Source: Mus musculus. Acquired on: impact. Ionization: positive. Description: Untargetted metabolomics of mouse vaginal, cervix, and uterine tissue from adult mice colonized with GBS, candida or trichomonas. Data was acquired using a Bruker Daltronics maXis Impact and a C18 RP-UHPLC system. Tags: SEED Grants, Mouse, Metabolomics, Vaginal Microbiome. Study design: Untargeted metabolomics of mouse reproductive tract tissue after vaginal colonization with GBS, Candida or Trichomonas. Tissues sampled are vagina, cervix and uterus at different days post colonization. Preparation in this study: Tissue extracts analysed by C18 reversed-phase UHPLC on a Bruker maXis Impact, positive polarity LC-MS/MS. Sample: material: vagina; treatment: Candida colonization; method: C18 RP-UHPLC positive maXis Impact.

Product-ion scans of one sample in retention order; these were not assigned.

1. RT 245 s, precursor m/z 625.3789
```text
331.951, 1;
393.970, 2;
413.977, 2;
415.971, 2;
455.987, 2;
475.993, 3;
477.988, 5;
540.005, 11;
541.009, 2;
558.018, 4;
622.029, 100;
623.033, 25;
625.378, 15
```

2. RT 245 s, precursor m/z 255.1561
```text
158.927, 9;
174.976, 6;
176.935, 6;
198.925, 11;
212.916, 5;
213.110, 9;
216.942, 22;
223.930, 6;
230.928, 15;
232.928, 6;
234.951, 100;
235.949, 10;
236.950, 5;
239.935, 13;
248.942, 12;
252.958, 49;
255.156, 52
```

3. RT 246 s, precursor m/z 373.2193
```text
58.964, 1;
99.045, 1;
132.043, 1;
143.097, 1;
145.048, 1;
202.107, 2;
247.929, 1;
308.996, 1;
331.173, 13;
332.172, 1;
354.883, 3;
371.219, 1;
373.219, 100
```

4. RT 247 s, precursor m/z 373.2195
```text
58.962, 1;
123.113, 1;
145.050, 2;
190.953, 2;
202.108, 3;
207.057, 1;
229.920, 1;
247.930, 2;
254.924, 1;
297.989, 1;
307.998, 1;
311.948, 1;
329.889, 1;
331.173, 11;
331.954, 1;
332.179, 1;
336.876, 1;
354.891, 4;
355.949, 2;
356.884, 1;
373.219, 100
```

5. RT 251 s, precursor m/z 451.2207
```text
133.016, 4;
151.027, 4;
173.047, 6;
191.058, 12;
209.070, 11;
231.091, 9;
247.086, 4;
249.101, 32;
250.103, 4;
267.112, 4;
289.132, 22;
305.128, 4;
307.141, 30;
308.145, 7;
347.174, 52;
348.178, 7;
365.188, 4;
391.181, 5;
405.216, 100;
406.220, 23;
407.220, 4;
449.259, 11
```

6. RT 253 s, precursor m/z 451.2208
```text
133.017, 6;
191.057, 16;
202.108, 5;
209.070, 14;
231.090, 12;
249.099, 42;
263.113, 5;
267.107, 8;
271.127, 5;
289.132, 35;
290.136, 6;
307.143, 50;
308.146, 7;
329.162, 5;
347.174, 54;
348.176, 13;
405.152, 6;
405.215, 100;
406.221, 22;
431.258, 9;
432.282, 5;
449.264, 19
```

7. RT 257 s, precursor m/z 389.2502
```text
123.116, 2;
145.047, 2;
202.105, 3;
262.920, 2;
269.918, 2;
299.898, 2;
318.905, 2;
328.889, 1;
336.913, 5;
346.902, 2;
364.912, 3;
387.235, 48;
389.251, 100
```

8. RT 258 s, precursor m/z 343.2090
```text
84.083, 2;
95.087, 3;
123.116, 6;
143.093, 2;
145.049, 5;
202.103, 3;
216.978, 4;
248.952, 2;
251.079, 3;
301.162, 12;
308.904, 2;
321.153, 2;
343.209, 100
```

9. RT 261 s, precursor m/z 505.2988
```text
155.070, 1;
184.070, 1;
308.909, 1;
329.886, 1;
370.878, 1;
375.179, 1;
444.818, 1;
463.250, 4;
464.256, 1;
489.300, 3;
502.263, 1;
503.240, 1;
503.286, 1;
505.299, 100
```

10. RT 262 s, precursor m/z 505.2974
```text
123.117, 1;
133.063, 1;
184.074, 1;
202.105, 1;
463.254, 4;
464.264, 1;
489.303, 3;
490.292, 1;
502.201, 1;
502.289, 1;
503.239, 1;
503.283, 1;
505.298, 100
```

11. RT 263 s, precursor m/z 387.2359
```text
81.071, 2;
123.116, 5;
133.066, 4;
177.086, 2;
184.174, 2;
202.111, 5;
299.903, 3;
302.197, 3;
336.914, 6;
345.188, 11;
346.902, 2;
364.907, 4;
385.223, 3;
387.236, 100
```

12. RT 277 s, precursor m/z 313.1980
```text
149.060, 1;
271.150, 11;
272.154, 1;
313.198, 100
```

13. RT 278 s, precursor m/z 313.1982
```text
271.151, 12;
272.154, 1;
313.198, 100
```

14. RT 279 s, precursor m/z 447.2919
```text
202.109, 1;
445.277, 100;
447.292, 90
```

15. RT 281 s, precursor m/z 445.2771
```text
119.083, 1;
123.116, 1;
133.063, 2;
135.080, 1;
145.051, 1;
149.061, 2;
202.105, 2;
262.924, 1;
368.881, 1;
445.277, 100
```

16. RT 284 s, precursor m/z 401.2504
```text
202.106, 4;
359.205, 9;
389.852, 1;
401.250, 100
```

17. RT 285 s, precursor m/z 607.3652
```text
133.087, 1;
155.068, 1;
156.086, 1;
184.071, 2;
565.315, 2;
566.329, 1;
605.297, 2;
607.365, 100
```

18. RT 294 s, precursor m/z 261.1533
```text
115.006, 20;
125.054, 11;
131.002, 14;
133.017, 38;
134.059, 22;
145.069, 14;
147.034, 10;
151.027, 38;
154.076, 49;
173.048, 13;
174.091, 100;
189.042, 11;
191.059, 38;
203.112, 67;
209.068, 39;
232.132, 27;
235.948, 14;
236.945, 13;
247.084, 10;
248.939, 10;
249.100, 45;
261.154, 14
```

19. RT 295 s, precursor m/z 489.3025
```text
202.109, 1;
250.172, 1;
265.102, 1;
350.878, 1;
368.887, 4;
369.884, 1;
392.832, 1;
403.237, 1;
410.845, 1;
428.853, 6;
429.854, 1;
430.845, 2;
446.865, 5;
447.255, 5;
447.864, 2;
448.259, 1;
448.867, 1;
464.880, 1;
466.871, 1;
486.274, 3;
487.278, 3;
489.303, 100
```

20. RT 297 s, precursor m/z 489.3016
```text
134.056, 1;
202.104, 1;
250.172, 1;
265.103, 1;
350.881, 1;
368.885, 4;
392.828, 1;
403.230, 2;
405.213, 1;
410.844, 2;
428.853, 6;
429.849, 2;
430.850, 2;
446.863, 8;
447.255, 4;
447.869, 1;
448.267, 2;
448.856, 1;
464.875, 2;
486.273, 3;
487.281, 2;
489.301, 100
```

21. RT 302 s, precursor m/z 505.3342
```text
503.227, 2;
503.319, 100;
505.333, 60
```

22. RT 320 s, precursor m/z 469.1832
```text
101.060, 13;
131.073, 2;
133.065, 6;
184.073, 4;
202.107, 3;
446.852, 2;
469.183, 100
```

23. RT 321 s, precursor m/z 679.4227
```text
155.068, 2;
184.072, 2;
357.147, 1;
377.223, 1;
495.185, 2;
496.122, 1;
496.184, 3;
497.198, 3;
498.202, 1;
499.187, 1;
501.192, 1;
514.191, 1;
515.216, 1;
637.374, 1;
676.413, 1;
677.257, 1;
677.363, 1;
677.847, 1;
679.424, 100
```

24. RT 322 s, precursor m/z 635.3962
```text
155.068, 1;
377.183, 1;
377.220, 2;
378.217, 1;
593.356, 1;
632.341, 1;
633.255, 1;
633.322, 1;
633.378, 1;
633.825, 1;
635.398, 100
```

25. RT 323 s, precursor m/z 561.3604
```text
86.096, 3;
104.107, 20;
125.000, 3;
184.073, 100;
185.076, 5;
186.076, 1;
258.108, 3;
503.217, 2;
524.313, 3;
525.317, 1;
542.325, 27;
543.330, 7;
544.330, 2;
561.361, 65
```

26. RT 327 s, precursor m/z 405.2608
```text
162.076, 5;
232.935, 7;
402.225, 9;
403.239, 24;
403.289, 13;
405.262, 100
```

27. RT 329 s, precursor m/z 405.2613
```text
81.070, 5;
133.064, 5;
145.048, 7;
157.121, 8;
232.934, 11;
277.097, 7;
283.143, 5;
402.222, 5;
403.242, 32;
403.292, 5;
405.259, 100
```

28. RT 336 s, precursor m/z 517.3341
```text
243.051, 1;
359.112, 1;
377.267, 1;
475.290, 3;
476.288, 1;
487.160, 1;
517.335, 100
```

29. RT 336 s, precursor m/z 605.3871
```text
184.072, 1;
357.146, 1;
426.219, 1;
563.340, 1;
564.349, 1;
603.307, 1;
603.403, 1;
603.818, 1;
605.388, 100
```

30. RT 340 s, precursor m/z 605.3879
```text
184.076, 2;
357.143, 1;
426.228, 1;
505.306, 1;
521.302, 1;
563.333, 1;
602.356, 1;
603.316, 2;
603.357, 2;
603.820, 1;
605.388, 100
```

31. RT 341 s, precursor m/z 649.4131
```text
184.073, 3;
335.218, 3;
337.106, 1;
449.820, 2;
608.371, 2;
646.017, 2;
646.343, 2;
647.326, 3;
649.415, 100
```

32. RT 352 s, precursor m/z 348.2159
```text
115.005, 10;
133.017, 16;
151.025, 11;
154.075, 33;
173.046, 14;
174.090, 65;
191.058, 29;
203.112, 100;
209.069, 41;
223.084, 9;
231.090, 34;
232.134, 31;
247.085, 16;
249.101, 61;
252.150, 14;
267.110, 14;
287.114, 13;
289.132, 30;
307.143, 42;
319.197, 25;
319.697, 13;
348.217, 81
```

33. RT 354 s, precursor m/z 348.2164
```text
133.017, 15;
134.059, 18;
154.075, 25;
173.048, 11;
174.090, 47;
191.059, 39;
194.105, 10;
202.102, 16;
203.112, 100;
209.069, 31;
223.127, 15;
231.089, 18;
232.133, 20;
247.087, 21;
249.100, 60;
252.152, 11;
267.110, 13;
289.128, 30;
307.142, 40;
319.194, 27;
319.699, 11;
348.215, 86
```

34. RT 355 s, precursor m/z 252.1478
```text
112.991, 22;
115.006, 48;
125.054, 14;
131.001, 28;
133.016, 69;
134.060, 31;
147.033, 20;
149.010, 15;
151.027, 72;
154.075, 88;
173.048, 26;
174.091, 73;
191.059, 100;
203.111, 43;
207.054, 16;
209.070, 54;
231.092, 23;
231.124, 30;
232.934, 21;
247.086, 21;
249.100, 43;
252.149, 27
```

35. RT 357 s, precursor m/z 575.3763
```text
59.053, 1;
251.077, 1;
263.196, 1;
337.165, 1;
338.173, 1;
398.851, 1;
533.342, 1;
534.326, 1;
541.322, 1;
550.328, 1;
571.365, 1;
571.858, 4;
572.360, 5;
572.857, 2;
573.301, 1;
573.376, 1;
575.376, 100
```

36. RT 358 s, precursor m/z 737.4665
```text
184.073, 1;
679.456, 1;
695.428, 1;
696.432, 1;
735.399, 2;
735.479, 1;
735.901, 2;
737.466, 100
```

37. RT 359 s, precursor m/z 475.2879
```text
89.058, 4;
184.073, 4;
251.079, 3;
319.157, 5;
405.168, 6;
417.233, 5;
423.174, 8;
424.176, 4;
431.221, 4;
432.221, 3;
449.258, 5;
450.253, 3;
472.286, 8;
472.775, 3;
473.307, 26;
475.287, 100
```

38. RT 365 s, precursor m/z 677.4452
```text
184.073, 4;
295.101, 1;
359.215, 1;
393.197, 1;
495.155, 1;
673.907, 1;
674.031, 1;
674.373, 3;
674.719, 1;
674.914, 1;
675.354, 3;
675.816, 1;
677.445, 100
```

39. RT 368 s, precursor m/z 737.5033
```text
184.074, 1;
735.411, 1;
735.487, 1;
735.909, 1;
737.503, 100
```

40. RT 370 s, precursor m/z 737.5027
```text
735.411, 1;
735.914, 1;
737.503, 100
```

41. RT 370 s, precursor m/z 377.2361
```text
174.091, 12;
191.057, 11;
203.111, 27;
209.070, 7;
231.089, 5;
232.132, 12;
249.100, 14;
252.148, 6;
255.233, 6;
281.169, 4;
289.132, 9;
307.141, 12;
315.162, 21;
316.168, 7;
333.173, 100;
334.176, 32;
347.172, 17;
348.178, 5;
348.220, 7;
351.185, 40;
352.183, 10;
377.237, 34
```

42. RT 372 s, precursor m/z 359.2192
```text
79.055, 3;
81.071, 3;
93.071, 4;
105.069, 4;
117.070, 4;
119.085, 4;
129.067, 4;
131.085, 7;
133.101, 5;
143.088, 3;
145.101, 3;
155.083, 3;
157.101, 4;
235.094, 3;
251.058, 4;
269.072, 4;
299.119, 3;
317.197, 8;
335.205, 6;
336.206, 3;
357.201, 4;
359.219, 100
```

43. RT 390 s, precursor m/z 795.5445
```text
795.545, 100
```

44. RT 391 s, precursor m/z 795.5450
```text
795.546, 100
```

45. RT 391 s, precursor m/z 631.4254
```text
317.179, 15;
318.182, 4;
335.190, 93;
336.193, 19;
337.194, 3;
339.183, 1;
353.200, 100;
354.204, 21;
355.205, 3;
357.192, 1;
358.206, 1;
371.210, 6;
372.214, 1;
595.405, 4;
596.408, 1;
629.402, 5;
629.903, 3
```

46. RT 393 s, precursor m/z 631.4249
```text
317.179, 17;
318.182, 3;
335.110, 1;
335.189, 94;
336.193, 19;
337.196, 2;
353.200, 100;
354.203, 20;
355.204, 3;
357.195, 1;
358.204, 1;
371.210, 5;
372.214, 1;
376.216, 1;
595.403, 3;
596.405, 2;
629.400, 13;
629.684, 1;
629.900, 9
```

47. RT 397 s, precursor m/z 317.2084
```text
81.071, 5;
86.100, 5;
91.054, 4;
105.068, 4;
128.985, 6;
129.070, 5;
131.082, 4;
149.061, 8;
179.143, 4;
184.072, 5;
203.059, 4;
317.210, 100
```

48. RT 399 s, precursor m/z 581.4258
```text
81.071, 6;
97.065, 6;
99.080, 25;
104.107, 5;
115.075, 31;
117.090, 9;
157.122, 100;
158.126, 7;
159.138, 4;
175.132, 7;
184.073, 46;
215.163, 7;
233.170, 4;
242.285, 15;
283.263, 10;
439.300, 4;
504.300, 18;
505.301, 4;
556.337, 5;
556.837, 4;
578.319, 5;
578.363, 8
```

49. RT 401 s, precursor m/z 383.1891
```text
97.968, 5;
115.978, 6;
169.052, 3;
187.025, 5;
205.040, 5;
209.049, 10;
222.056, 4;
227.059, 20;
228.062, 5;
240.066, 4;
251.097, 3;
267.092, 4;
273.078, 6;
275.094, 7;
291.088, 6;
293.104, 5;
337.206, 5;
343.206, 5;
361.221, 4;
365.178, 100;
366.182, 22;
383.189, 55
```

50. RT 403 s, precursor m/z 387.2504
```text
119.085, 3;
132.101, 15;
150.111, 3;
185.065, 3;
233.110, 3;
263.126, 5;
283.264, 23;
284.266, 3;
325.197, 3;
326.206, 2;
327.197, 5;
343.213, 6;
344.216, 6;
345.212, 6;
361.223, 5;
362.224, 8;
363.222, 6;
367.179, 3;
380.235, 2;
387.249, 100
```

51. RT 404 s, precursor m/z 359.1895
```text
97.968, 5;
110.976, 5;
115.978, 4;
123.011, 4;
128.986, 4;
129.992, 3;
141.022, 4;
146.996, 7;
148.004, 4;
165.007, 5;
183.033, 4;
201.044, 9;
229.075, 3;
236.073, 4;
241.074, 3;
247.062, 9;
248.069, 4;
254.081, 8;
265.075, 8;
341.178, 94;
342.181, 14;
359.189, 100
```

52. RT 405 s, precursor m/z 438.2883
```text
154.075, 2;
174.091, 3;
184.073, 2;
191.059, 2;
194.107, 2;
202.105, 2;
203.111, 7;
231.090, 2;
232.132, 3;
249.100, 3;
289.130, 2;
307.142, 3;
341.178, 4;
347.174, 5;
359.191, 3;
377.203, 2;
405.212, 3;
406.262, 2;
435.280, 12;
435.781, 9;
436.282, 4;
438.288, 100
```

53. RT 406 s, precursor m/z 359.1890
```text
97.966, 3;
110.975, 4;
123.011, 3;
128.985, 5;
146.996, 4;
148.004, 3;
165.009, 3;
166.015, 3;
183.032, 4;
201.043, 7;
203.056, 3;
214.050, 3;
228.065, 4;
236.071, 3;
241.074, 3;
247.063, 6;
254.080, 6;
265.073, 6;
266.082, 3;
341.178, 82;
342.181, 16;
359.189, 100
```

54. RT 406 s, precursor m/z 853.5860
```text
530.360, 1;
531.258, 1;
853.587, 100
```

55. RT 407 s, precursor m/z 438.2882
```text
174.090, 3;
184.073, 2;
191.059, 2;
194.105, 2;
203.111, 5;
209.068, 2;
223.127, 1;
231.090, 1;
232.131, 3;
249.101, 3;
281.170, 1;
289.130, 2;
307.139, 2;
341.180, 3;
347.174, 3;
359.189, 4;
405.217, 2;
406.258, 2;
435.280, 10;
435.781, 7;
436.281, 3;
438.289, 100
```

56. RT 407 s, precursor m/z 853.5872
```text
471.287, 1;
530.358, 1;
531.256, 1;
853.587, 100
```

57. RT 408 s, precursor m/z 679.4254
```text
184.073, 8;
341.178, 35;
342.181, 7;
343.191, 2;
359.189, 100;
360.193, 23;
361.201, 9;
362.207, 2;
363.182, 1;
375.187, 1;
377.200, 54;
378.202, 12;
379.213, 5;
381.191, 1;
395.210, 1
```

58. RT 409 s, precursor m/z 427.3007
```text
115.074, 10;
117.092, 25;
175.082, 11;
184.076, 26;
273.172, 15;
313.200, 27;
319.198, 14;
331.212, 34;
332.214, 13;
337.207, 36;
338.212, 24;
355.221, 12;
356.223, 16;
367.197, 100;
368.204, 13;
371.243, 21;
377.145, 12;
383.199, 11;
385.207, 78;
389.254, 58;
390.251, 10;
403.216, 12
```

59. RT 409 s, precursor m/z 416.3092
```text
87.046, 23;
117.091, 27;
131.088, 14;
163.016, 18;
172.950, 13;
184.075, 21;
202.114, 13;
207.056, 15;
221.064, 13;
251.084, 13;
265.100, 13;
337.208, 45;
338.212, 15;
339.218, 18;
351.200, 13;
359.194, 17;
368.877, 17;
369.312, 14;
414.261, 100;
414.766, 23
```

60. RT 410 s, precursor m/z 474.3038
```text
161.058, 2;
173.014, 2;
184.075, 5;
189.043, 2;
191.024, 4;
207.057, 2;
233.066, 3;
251.084, 3;
277.097, 2;
277.150, 2;
293.128, 3;
357.131, 3;
367.203, 3;
379.171, 3;
385.207, 4;
419.254, 2;
438.290, 5;
438.797, 4;
471.298, 7;
471.796, 6;
472.301, 9;
474.303, 100
```

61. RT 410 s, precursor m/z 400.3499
```text
60.083, 2;
85.030, 100;
85.103, 2;
86.035, 5;
95.088, 3;
109.102, 1;
129.081, 2;
144.105, 16;
233.007, 1;
239.242, 5;
283.267, 22;
284.273, 5;
341.185, 2;
341.275, 18;
342.279, 4;
343.198, 2;
348.131, 1;
359.198, 3;
361.212, 6;
367.207, 2;
379.222, 3;
400.350, 75
```

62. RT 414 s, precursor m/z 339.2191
```text
115.009, 13;
133.021, 20;
134.061, 10;
151.030, 16;
154.078, 28;
154.945, 12;
172.957, 14;
173.053, 12;
174.094, 72;
191.063, 35;
203.116, 100;
209.073, 44;
231.096, 22;
232.139, 20;
247.091, 14;
249.108, 60;
289.139, 28;
307.149, 35;
308.917, 9;
310.194, 9;
335.013, 17;
339.221, 65
```

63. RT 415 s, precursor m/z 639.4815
```text
81.073, 3;
97.068, 3;
99.082, 38;
100.083, 5;
115.077, 38;
117.093, 17;
157.125, 100;
158.128, 15;
175.136, 7;
184.077, 36;
215.169, 4;
233.177, 4;
275.157, 5;
463.351, 5;
477.237, 9;
478.248, 4;
495.250, 6;
635.916, 23;
636.445, 55;
636.921, 21;
637.419, 16;
637.449, 13
```
